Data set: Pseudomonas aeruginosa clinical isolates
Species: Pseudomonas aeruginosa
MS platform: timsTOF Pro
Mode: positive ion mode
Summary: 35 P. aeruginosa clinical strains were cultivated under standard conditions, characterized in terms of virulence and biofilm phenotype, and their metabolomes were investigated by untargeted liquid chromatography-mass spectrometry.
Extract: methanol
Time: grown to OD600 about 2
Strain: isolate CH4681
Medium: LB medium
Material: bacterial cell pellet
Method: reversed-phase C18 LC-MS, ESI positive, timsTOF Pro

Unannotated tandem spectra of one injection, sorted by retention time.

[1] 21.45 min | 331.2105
46.064 <11%>; 90.976 <15%>; 98.982 <14%>; 130.066 <9%>; 157.130 <13%>; 158.097 <21%>
183.135 <9%>; 250.190 <10%>; 301.170 <9%>; 331.214 <100%>

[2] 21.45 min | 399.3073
81.018 <51%>; 91.979 <7%>; 94.027 <9%>; 128.954 <17%>; 135.004 <7%>; 212.109 <7%>
219.063 <7%>; 284.240 <8%>; 313.168 <8%>; 399.308 <100%>

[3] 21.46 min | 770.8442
90.976 <53%>; 156.955 <20%>; 158.964 <46%>; 179.001 <17%>; 195.004 <31%>; 224.942 <18%>
226.952 <100%>; 242.924 <11%>; 362.925 <20%>; 430.914 <49%>

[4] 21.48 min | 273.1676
120.045 <11%>; 130.064 <10%>; 146.060 <21%>; 159.069 <10%>; 171.120 <10%>; 172.075 <10%>
176.072 <7%>; 218.078 <10%>; 218.094 <8%>; 273.167 <100%>

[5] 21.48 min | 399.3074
72.082 <8%>; 90.977 <17%>; 108.043 <9%>; 109.056 <8%>; 124.128 <9%>; 147.065 <7%>
152.070 <8%>; 214.070 <8%>; 240.130 <8%>; 399.307 <100%>

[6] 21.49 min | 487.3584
70.067 <10%>; 80.946 <26%>; 90.977 <71%>; 148.936 <17%>; 156.954 <11%>; 158.964 <27%>
174.127 <12%>; 216.923 <36%>; 226.952 <15%>; 487.362 <100%>

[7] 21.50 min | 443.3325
101.071 <8%>; 144.082 <8%>; 156.952 <8%>; 158.966 <14%>; 170.970 <12%>; 224.942 <7%>
232.208 <8%>; 273.148 <9%>; 404.302 <7%>; 443.334 <100%>

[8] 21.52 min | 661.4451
90.977 <9%>; 142.939 <7%>; 164.924 <6%>; 173.107 <7%>; 226.951 <5%>; 294.947 <4%>
313.198 <4%>; 320.959 <10%>; 456.928 <6%>; 661.443 <100%>

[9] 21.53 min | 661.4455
90.977 <6%>; 109.100 <4%>; 139.073 <3%>; 158.965 <6%>; 184.988 <5%>; 226.950 <7%>
320.959 <6%>; 360.916 <4%>; 659.624 <4%>; 661.446 <100%>

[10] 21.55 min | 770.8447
55.054 <14%>; 90.976 <70%>; 156.954 <38%>; 158.963 <25%>; 195.003 <40%>; 226.951 <100%>
292.928 <15%>; 360.918 <10%>; 430.914 <12%>; 577.515 <15%>

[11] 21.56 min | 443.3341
83.083 <8%>; 101.071 <6%>; 118.088 <6%>; 146.097 <6%>; 170.967 <8%>; 174.132 <6%>
233.076 <7%>; 308.906 <6%>; 429.220 <6%>; 443.333 <100%>

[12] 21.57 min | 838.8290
90.977 <78%>; 156.954 <51%>; 158.964 <9%>; 226.952 <100%>; 292.934 <9%>; 362.926 <21%>
387.185 <8%>; 393.995 <8%>; 428.906 <10%>; 430.914 <15%>

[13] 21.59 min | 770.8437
69.071 <8%>; 80.948 <9%>; 90.976 <88%>; 156.954 <24%>; 179.003 <11%>; 195.003 <33%>
226.952 <100%>; 227.960 <8%>; 294.938 <11%>; 362.926 <30%>

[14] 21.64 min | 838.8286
90.976 <70%>; 93.068 <10%>; 144.082 <9%>; 156.953 <27%>; 158.963 <25%>; 224.945 <17%>
226.952 <100%>; 294.938 <17%>; 362.926 <51%>; 430.914 <14%>

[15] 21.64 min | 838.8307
90.977 <100%>; 156.954 <24%>; 158.964 <33%>; 226.951 <90%>; 292.933 <7%>; 362.927 <39%>
428.903 <8%>; 430.913 <21%>; 496.891 <9%>; 505.257 <9%>

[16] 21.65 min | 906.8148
90.977 <100%>; 156.956 <30%>; 158.964 <50%>; 224.941 <12%>; 226.951 <58%>; 227.954 <8%>
292.933 <14%>; 362.927 <25%>; 430.913 <21%>; 498.893 <10%>

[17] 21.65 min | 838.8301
90.977 <80%>; 134.095 <10%>; 156.955 <13%>; 158.964 <27%>; 224.939 <12%>; 226.952 <100%>
292.927 <14%>; 294.940 <19%>; 362.924 <44%>; 430.914 <45%>

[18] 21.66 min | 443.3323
90.975 <6%>; 102.076 <7%>; 145.103 <7%>; 194.096 <7%>; 242.846 <8%>; 313.170 <7%>
331.226 <7%>; 356.324 <9%>; 386.203 <8%>; 443.334 <100%>

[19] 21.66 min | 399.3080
81.018 <12%>; 94.026 <10%>; 136.074 <8%>; 150.093 <6%>; 165.092 <6%>; 188.076 <8%>
192.095 <7%>; 194.118 <10%>; 330.324 <8%>; 399.308 <100%>

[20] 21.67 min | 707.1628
73.045 <5%>; 90.977 <7%>; 162.047 <3%>; 208.039 <4%>; 225.041 <4%>; 226.953 <5%>
243.943 <3%>; 266.020 <4%>; 689.179 <3%>; 707.161 <100%>

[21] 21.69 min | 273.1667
94.067 <10%>; 95.049 <14%>; 124.087 <10%>; 147.054 <12%>; 159.067 <12%>; 162.055 <8%>
164.917 <8%>; 172.079 <18%>; 188.074 <12%>; 273.168 <100%>

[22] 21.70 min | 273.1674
71.084 <13%>; 90.976 <13%>; 142.945 <14%>; 159.072 <19%>; 172.076 <18%>; 188.072 <13%>
198.090 <13%>; 202.082 <11%>; 255.060 <13%>; 273.167 <100%>

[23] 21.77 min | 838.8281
90.976 <82%>; 156.954 <38%>; 158.964 <13%>; 226.952 <100%>; 292.930 <18%>; 294.936 <10%>
362.929 <26%>; 428.906 <11%>; 430.912 <31%>; 836.789 <8%>

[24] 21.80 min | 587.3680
59.049 <3%>; 84.087 <3%>; 174.127 <4%>; 224.143 <4%>; 226.955 <5%>; 228.955 <4%>
263.160 <3%>; 265.121 <4%>; 315.232 <3%>; 587.368 <100%>

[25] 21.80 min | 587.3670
90.062 <3%>; 101.070 <5%>; 146.911 <4%>; 158.100 <4%>; 199.091 <4%>; 406.056 <4%>
507.370 <3%>; 585.387 <4%>; 585.518 <4%>; 587.365 <100%>

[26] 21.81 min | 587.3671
148.980 <2%>; 162.054 <2%>; 181.947 <2%>; 215.160 <2%>; 226.950 <2%>; 389.253 <2%>
401.297 <2%>; 545.473 <2%>; 585.420 <2%>; 587.367 <100%>

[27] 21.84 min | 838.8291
90.977 <100%>; 156.955 <29%>; 158.964 <47%>; 226.952 <74%>; 227.956 <13%>; 292.925 <12%>
360.917 <10%>; 362.927 <30%>; 428.903 <15%>; 430.915 <31%>

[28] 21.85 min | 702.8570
89.059 <4%>; 90.977 <44%>; 156.955 <11%>; 158.965 <7%>; 224.941 <5%>; 226.952 <100%>
292.933 <9%>; 294.939 <14%>; 362.927 <11%>; 430.913 <5%>

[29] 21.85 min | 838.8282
90.977 <100%>; 134.095 <10%>; 156.955 <20%>; 158.964 <20%>; 224.944 <14%>; 226.952 <69%>
360.920 <11%>; 362.927 <32%>; 428.902 <13%>; 430.912 <34%>

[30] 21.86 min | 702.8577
57.034 <4%>; 90.977 <52%>; 156.954 <14%>; 158.965 <8%>; 226.951 <100%>; 227.956 <5%>
292.927 <11%>; 294.937 <9%>; 362.924 <3%>; 428.904 <4%>

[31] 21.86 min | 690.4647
80.947 <10%>; 90.977 <31%>; 156.954 <19%>; 216.923 <10%>; 226.953 <27%>; 352.898 <11%>
486.862 <9%>; 549.486 <18%>; 688.667 <9%>; 690.466 <100%>

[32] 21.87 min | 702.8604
89.062 <3%>; 90.977 <41%>; 156.955 <7%>; 158.964 <14%>; 189.101 <4%>; 224.939 <3%>
226.951 <100%>; 227.957 <2%>; 292.928 <7%>; 362.929 <10%>

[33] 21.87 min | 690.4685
81.049 <4%>; 90.977 <11%>; 156.954 <8%>; 158.964 <5%>; 200.961 <5%>; 216.923 <6%>
226.952 <24%>; 688.584 <4%>; 688.681 <4%>; 690.465 <100%>

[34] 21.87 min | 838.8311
90.977 <100%>; 156.953 <18%>; 158.964 <29%>; 224.943 <9%>; 226.952 <87%>; 298.026 <8%>
362.926 <20%>; 430.915 <29%>; 430.940 <9%>; 498.900 <8%>

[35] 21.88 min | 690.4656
81.019 <4%>; 90.977 <11%>; 101.071 <4%>; 156.954 <5%>; 158.965 <8%>; 206.140 <4%>
226.953 <16%>; 420.890 <5%>; 549.474 <5%>; 690.464 <100%>

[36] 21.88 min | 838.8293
90.976 <100%>; 156.954 <17%>; 158.964 <13%>; 164.919 <9%>; 224.941 <11%>; 226.953 <60%>
292.930 <13%>; 362.925 <29%>; 428.903 <10%>; 430.914 <34%>

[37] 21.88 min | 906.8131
59.049 <16%>; 90.977 <100%>; 156.954 <48%>; 158.963 <26%>; 226.953 <61%>; 294.936 <17%>
360.915 <17%>; 362.925 <40%>; 430.911 <47%>; 588.013 <47%>

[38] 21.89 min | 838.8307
46.988 <5%>; 90.977 <100%>; 135.003 <7%>; 156.954 <20%>; 158.966 <16%>; 224.940 <9%>
226.953 <60%>; 242.926 <5%>; 362.927 <14%>; 430.913 <28%>

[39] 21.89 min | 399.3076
46.066 <7%>; 57.071 <11%>; 81.071 <6%>; 107.088 <8%>; 194.118 <6%>; 198.130 <8%>
264.129 <6%>; 360.236 <6%>; 373.328 <7%>; 399.308 <100%>

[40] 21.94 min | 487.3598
80.948 <28%>; 90.976 <50%>; 158.964 <18%>; 165.109 <7%>; 184.889 <6%>; 194.115 <7%>
216.922 <28%>; 224.942 <7%>; 226.950 <8%>; 487.358 <100%>

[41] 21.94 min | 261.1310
93.055 <18%>; 118.067 <17%>; 119.074 <26%>; 130.068 <18%>; 146.061 <98%>; 147.069 <54%>
157.089 <19%>; 175.062 <27%>; 188.073 <39%>; 261.132 <100%>

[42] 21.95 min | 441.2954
101.069 <49%>; 121.091 <23%>; 122.100 <24%>; 170.973 <19%>; 172.116 <28%>; 186.129 <19%>
257.210 <20%>; 300.269 <17%>; 315.158 <18%>; 441.294 <100%>

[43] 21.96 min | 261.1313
102.046 <12%>; 116.060 <9%>; 144.978 <7%>; 146.059 <30%>; 147.070 <8%>; 174.056 <7%>
175.069 <7%>; 188.071 <23%>; 220.078 <7%>; 261.131 <100%>

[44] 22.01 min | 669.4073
89.058 <11%>; 90.976 <99%>; 135.001 <11%>; 146.096 <10%>; 156.953 <27%>; 158.965 <26%>
188.112 <10%>; 226.952 <60%>; 362.923 <10%>; 669.409 <100%>

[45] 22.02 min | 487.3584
80.947 <18%>; 90.977 <55%>; 94.026 <10%>; 131.035 <8%>; 216.925 <30%>; 226.954 <10%>
238.106 <7%>; 260.141 <7%>; 290.187 <6%>; 487.359 <100%>

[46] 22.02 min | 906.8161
90.977 <100%>; 156.953 <30%>; 158.965 <24%>; 226.951 <71%>; 294.937 <12%>; 362.927 <24%>
428.901 <14%>; 430.912 <27%>; 496.889 <12%>; 498.902 <20%>

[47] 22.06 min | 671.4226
59.047 <3%>; 80.051 <3%>; 90.976 <12%>; 158.963 <3%>; 166.125 <3%>; 226.952 <7%>
242.926 <3%>; 668.979 <3%>; 669.402 <8%>; 671.424 <100%>

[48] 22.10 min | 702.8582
90.977 <61%>; 133.085 <6%>; 156.953 <7%>; 158.963 <12%>; 224.941 <6%>; 226.951 <100%>
292.929 <9%>; 294.938 <7%>; 362.925 <11%>; 700.477 <3%>

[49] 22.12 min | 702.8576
90.977 <68%>; 91.980 <6%>; 156.955 <6%>; 158.964 <17%>; 224.942 <7%>; 226.951 <100%>
293.927 <5%>; 294.936 <6%>; 362.928 <9%>; 700.950 <4%>

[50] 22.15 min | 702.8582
90.977 <70%>; 101.071 <5%>; 156.956 <5%>; 158.965 <17%>; 216.923 <5%>; 224.943 <6%>
226.952 <100%>; 292.930 <6%>; 362.924 <7%>; 700.671 <6%>

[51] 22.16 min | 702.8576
90.977 <67%>; 156.955 <10%>; 158.964 <18%>; 224.942 <6%>; 226.951 <100%>; 227.954 <7%>
292.929 <5%>; 294.939 <9%>; 362.927 <6%>; 430.913 <9%>

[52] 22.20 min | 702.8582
89.060 <4%>; 90.977 <61%>; 101.070 <4%>; 156.954 <9%>; 158.965 <11%>; 224.941 <4%>
226.952 <100%>; 227.956 <6%>; 292.929 <7%>; 362.928 <7%>

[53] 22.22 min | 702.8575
90.977 <70%>; 156.955 <6%>; 158.965 <16%>; 160.967 <6%>; 226.952 <100%>; 292.926 <6%>
294.940 <8%>; 362.927 <10%>; 430.915 <4%>; 700.663 <4%>

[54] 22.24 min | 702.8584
89.059 <3%>; 90.977 <38%>; 156.954 <12%>; 158.963 <12%>; 226.952 <100%>; 292.929 <6%>
294.941 <4%>; 308.115 <3%>; 362.926 <6%>; 700.661 <4%>

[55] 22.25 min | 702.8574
90.976 <83%>; 158.966 <17%>; 162.048 <4%>; 224.941 <7%>; 226.951 <100%>; 292.931 <5%>
294.937 <5%>; 295.939 <3%>; 362.927 <12%>; 700.672 <6%>

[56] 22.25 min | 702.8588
90.977 <51%>; 156.955 <12%>; 158.964 <14%>; 226.951 <100%>; 227.955 <9%>; 292.928 <8%>
294.939 <5%>; 360.925 <4%>; 362.926 <10%>; 430.914 <4%>

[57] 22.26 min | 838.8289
80.947 <8%>; 90.977 <87%>; 156.953 <15%>; 158.965 <29%>; 165.117 <7%>; 226.951 <100%>
294.943 <10%>; 362.924 <39%>; 428.900 <7%>; 430.915 <21%>

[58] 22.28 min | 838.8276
90.977 <96%>; 156.953 <28%>; 158.964 <39%>; 226.952 <100%>; 227.958 <11%>; 292.928 <12%>
362.925 <57%>; 430.912 <50%>; 486.862 <9%>; 498.902 <20%>

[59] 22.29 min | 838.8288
90.977 <100%>; 156.954 <31%>; 158.966 <16%>; 226.952 <87%>; 292.930 <13%>; 294.936 <8%>
362.925 <35%>; 363.935 <7%>; 364.938 <6%>; 430.913 <23%>

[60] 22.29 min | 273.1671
59.061 <12%>; 93.056 <5%>; 130.066 <7%>; 132.060 <9%>; 146.058 <8%>; 159.068 <18%>
160.037 <7%>; 172.076 <10%>; 273.167 <100%>

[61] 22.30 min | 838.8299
90.977 <100%>; 142.938 <7%>; 156.954 <15%>; 158.964 <27%>; 162.050 <7%>; 226.951 <86%>
292.929 <14%>; 294.941 <7%>; 362.924 <27%>; 430.913 <20%>

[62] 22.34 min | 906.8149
158.964 <17%>; 226.952 <100%>; 227.955 <6%>; 294.942 <8%>; 498.894 <7%>; 566.886 <21%>
634.875 <30%>; 702.854 <7%>; 770.841 <8%>; 833.219 <5%>

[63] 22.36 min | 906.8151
90.922 <7%>; 90.977 <84%>; 91.979 <6%>; 156.955 <18%>; 158.964 <27%>; 226.952 <100%>
292.930 <12%>; 362.930 <35%>; 430.911 <28%>; 431.919 <8%>

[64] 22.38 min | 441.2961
89.960 <21%>; 91.981 <25%>; 108.958 <23%>; 161.133 <18%>; 172.112 <17%>; 187.133 <17%>
189.016 <23%>; 304.892 <23%>; 306.135 <19%>; 441.293 <100%>

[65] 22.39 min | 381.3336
62.982 <9%>; 89.058 <8%>; 90.978 <8%>; 94.026 <9%>; 159.108 <10%>; 174.126 <12%>
183.105 <8%>; 186.093 <10%>; 192.099 <8%>; 381.333 <100%>

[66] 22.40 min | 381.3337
89.061 <5%>; 90.979 <8%>; 107.967 <13%>; 158.966 <8%>; 176.066 <17%>; 181.078 <6%>
184.984 <5%>; 225.100 <6%>; 323.319 <5%>; 381.333 <100%>

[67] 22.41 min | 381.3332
81.069 <16%>; 90.976 <22%>; 107.069 <8%>; 107.971 <7%>; 174.152 <9%>; 176.066 <12%>
177.067 <8%>; 210.110 <7%>; 269.183 <9%>; 381.332 <100%>

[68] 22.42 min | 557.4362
90.978 <13%>; 134.088 <2%>; 158.965 <6%>; 189.072 <2%>; 216.921 <13%>; 218.919 <8%>
226.952 <16%>; 227.955 <3%>; 233.055 <2%>; 557.436 <100%>

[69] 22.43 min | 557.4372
69.069 <2%>; 80.947 <6%>; 90.977 <29%>; 102.131 <3%>; 158.965 <6%>; 216.923 <8%>
218.920 <3%>; 226.952 <14%>; 441.302 <2%>; 557.436 <100%>

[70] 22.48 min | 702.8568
80.947 <7%>; 90.977 <52%>; 156.956 <6%>; 158.963 <15%>; 224.942 <5%>; 226.951 <100%>
227.959 <8%>; 292.932 <10%>; 294.939 <8%>; 362.929 <9%>

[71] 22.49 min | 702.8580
89.060 <4%>; 90.977 <78%>; 101.069 <5%>; 156.954 <19%>; 158.964 <21%>; 226.951 <100%>
227.954 <6%>; 292.928 <7%>; 294.939 <6%>; 362.924 <14%>

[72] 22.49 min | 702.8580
89.059 <4%>; 90.977 <49%>; 156.955 <19%>; 158.966 <23%>; 226.952 <100%>; 292.930 <7%>
294.939 <7%>; 362.927 <13%>; 430.911 <9%>; 700.668 <6%>

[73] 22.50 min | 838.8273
90.977 <100%>; 156.954 <23%>; 158.965 <19%>; 224.937 <6%>; 226.952 <79%>; 292.930 <7%>
294.938 <9%>; 362.926 <28%>; 430.913 <26%>; 837.055 <6%>

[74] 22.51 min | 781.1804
90.978 <10%>; 134.097 <5%>; 156.954 <7%>; 193.992 <6%>; 219.109 <5%>; 226.953 <10%>
242.930 <7%>; 253.035 <5%>; 374.892 <5%>; 781.180 <100%>

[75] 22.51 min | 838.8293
90.977 <100%>; 156.955 <25%>; 158.965 <26%>; 174.127 <9%>; 224.943 <7%>; 226.951 <88%>
294.935 <9%>; 362.927 <26%>; 430.914 <17%>; 837.066 <5%>

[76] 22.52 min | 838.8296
90.977 <95%>; 156.955 <30%>; 158.966 <13%>; 226.951 <100%>; 292.927 <9%>; 294.934 <12%>
308.908 <5%>; 360.912 <6%>; 362.928 <17%>; 430.911 <28%>

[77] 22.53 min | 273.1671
93.058 <10%>; 105.031 <9%>; 106.063 <9%>; 117.058 <12%>; 119.069 <7%>; 146.065 <7%>
159.068 <21%>; 172.076 <14%>; 200.072 <14%>; 273.169 <100%>

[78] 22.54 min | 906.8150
82.944 <5%>; 90.977 <100%>; 156.953 <17%>; 158.964 <33%>; 174.125 <5%>; 226.952 <64%>
360.914 <8%>; 362.925 <24%>; 430.910 <20%>; 590.901 <5%>

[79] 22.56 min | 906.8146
90.976 <100%>; 144.933 <7%>; 156.954 <27%>; 158.963 <30%>; 226.952 <86%>; 292.926 <10%>
362.927 <9%>; 430.914 <51%>; 496.893 <11%>; 498.900 <8%>

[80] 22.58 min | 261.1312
104.052 <14%>; 119.058 <12%>; 121.099 <14%>; 121.966 <13%>; 144.082 <12%>; 146.059 <38%>
147.069 <29%>; 175.064 <19%>; 188.069 <17%>; 261.129 <100%>

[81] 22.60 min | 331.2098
80.946 <7%>; 99.082 <7%>; 158.097 <12%>; 172.113 <8%>; 184.112 <7%>; 256.109 <7%>
258.128 <7%>; 266.172 <7%>; 273.165 <9%>; 331.210 <100%>

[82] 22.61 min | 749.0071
90.977 <4%>; 156.953 <4%>; 158.963 <4%>; 175.036 <4%>; 184.987 <5%>; 188.902 <4%>
226.952 <7%>; 371.251 <3%>; 409.109 <3%>; 749.005 <100%>

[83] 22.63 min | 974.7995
90.977 <100%>; 96.924 <8%>; 156.955 <14%>; 158.964 <52%>; 226.951 <70%>; 294.938 <9%>
362.926 <34%>; 430.912 <43%>; 566.884 <8%>; 634.875 <9%>

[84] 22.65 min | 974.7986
90.977 <100%>; 156.955 <19%>; 158.964 <48%>; 226.952 <30%>; 292.928 <19%>; 294.939 <14%>
362.927 <17%>; 430.913 <25%>; 431.924 <9%>; 498.899 <15%>

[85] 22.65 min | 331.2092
119.007 <10%>; 129.070 <13%>; 145.088 <12%>; 157.087 <10%>; 158.096 <12%>; 188.149 <9%>
244.109 <9%>; 301.169 <12%>; 310.168 <9%>; 331.210 <100%>

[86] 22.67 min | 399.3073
59.060 <9%>; 94.026 <8%>; 101.070 <11%>; 113.058 <10%>; 129.986 <8%>; 158.976 <6%>
165.109 <7%>; 189.105 <10%>; 208.132 <6%>; 399.308 <100%>

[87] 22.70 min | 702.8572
90.976 <64%>; 156.955 <6%>; 158.963 <11%>; 224.943 <6%>; 226.951 <100%>; 227.955 <5%>
292.927 <7%>; 294.937 <8%>; 362.927 <11%>; 430.914 <5%>

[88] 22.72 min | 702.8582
90.977 <52%>; 156.954 <7%>; 158.962 <15%>; 224.941 <5%>; 226.951 <100%>; 292.929 <3%>
294.939 <6%>; 362.925 <9%>; 430.145 <3%>; 430.915 <6%>

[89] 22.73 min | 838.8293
90.977 <100%>; 101.071 <5%>; 156.954 <21%>; 158.963 <14%>; 226.952 <71%>; 292.928 <6%>
294.939 <11%>; 362.925 <52%>; 430.913 <33%>; 836.557 <6%>

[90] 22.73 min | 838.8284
90.977 <76%>; 156.954 <11%>; 158.964 <33%>; 226.951 <100%>; 227.957 <4%>; 292.930 <9%>
294.938 <11%>; 362.925 <32%>; 430.914 <15%>; 837.057 <5%>

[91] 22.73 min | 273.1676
80.944 <5%>; 92.051 <6%>; 120.045 <12%>; 143.042 <5%>; 159.068 <13%>; 160.061 <5%>
163.077 <5%>; 172.078 <9%>; 188.080 <5%>; 273.168 <100%>

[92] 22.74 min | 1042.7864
90.977 <100%>; 156.954 <37%>; 158.964 <48%>; 176.065 <11%>; 226.951 <51%>; 362.927 <20%>
430.914 <35%>; 498.898 <16%>; 566.886 <23%>; 838.821 <14%>

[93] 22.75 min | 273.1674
91.052 <6%>; 92.051 <8%>; 144.042 <7%>; 158.062 <6%>; 159.070 <6%>; 159.083 <11%>
172.075 <10%>; 206.066 <6%>; 273.168 <100%>

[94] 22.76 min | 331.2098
85.996 <8%>; 126.956 <11%>; 156.079 <13%>; 158.094 <20%>; 162.081 <11%>; 242.120 <12%>
301.164 <9%>; 302.175 <8%>; 314.140 <9%>; 331.213 <100%>

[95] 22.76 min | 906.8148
90.977 <100%>; 156.954 <19%>; 158.963 <34%>; 170.970 <6%>; 226.952 <66%>; 362.927 <29%>
430.914 <30%>; 496.892 <12%>; 498.904 <11%>; 566.889 <7%>

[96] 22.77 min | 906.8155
90.977 <12%>; 158.965 <20%>; 226.951 <100%>; 362.925 <5%>; 430.917 <8%>; 498.900 <10%>
566.886 <5%>; 634.874 <12%>; 702.864 <9%>; 770.846 <12%>

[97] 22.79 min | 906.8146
90.977 <100%>; 156.955 <21%>; 158.964 <19%>; 162.052 <10%>; 226.951 <55%>; 292.932 <9%>
294.940 <12%>; 362.926 <30%>; 430.914 <26%>; 498.902 <13%>

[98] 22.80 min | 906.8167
90.977 <100%>; 156.954 <11%>; 158.964 <31%>; 184.983 <7%>; 224.943 <10%>; 226.952 <69%>
292.928 <10%>; 362.925 <46%>; 430.913 <39%>; 496.890 <8%>

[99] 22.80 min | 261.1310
104.050 <12%>; 120.081 <9%>; 129.060 <10%>; 146.060 <35%>; 147.066 <9%>; 175.061 <18%>
188.071 <15%>; 189.076 <12%>; 190.082 <10%>; 261.130 <100%>

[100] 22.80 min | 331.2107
90.976 <9%>; 106.063 <8%>; 170.095 <7%>; 246.124 <11%>; 258.120 <12%>; 273.135 <7%>
300.154 <7%>; 315.186 <20%>; 316.189 <10%>; 331.210 <100%>
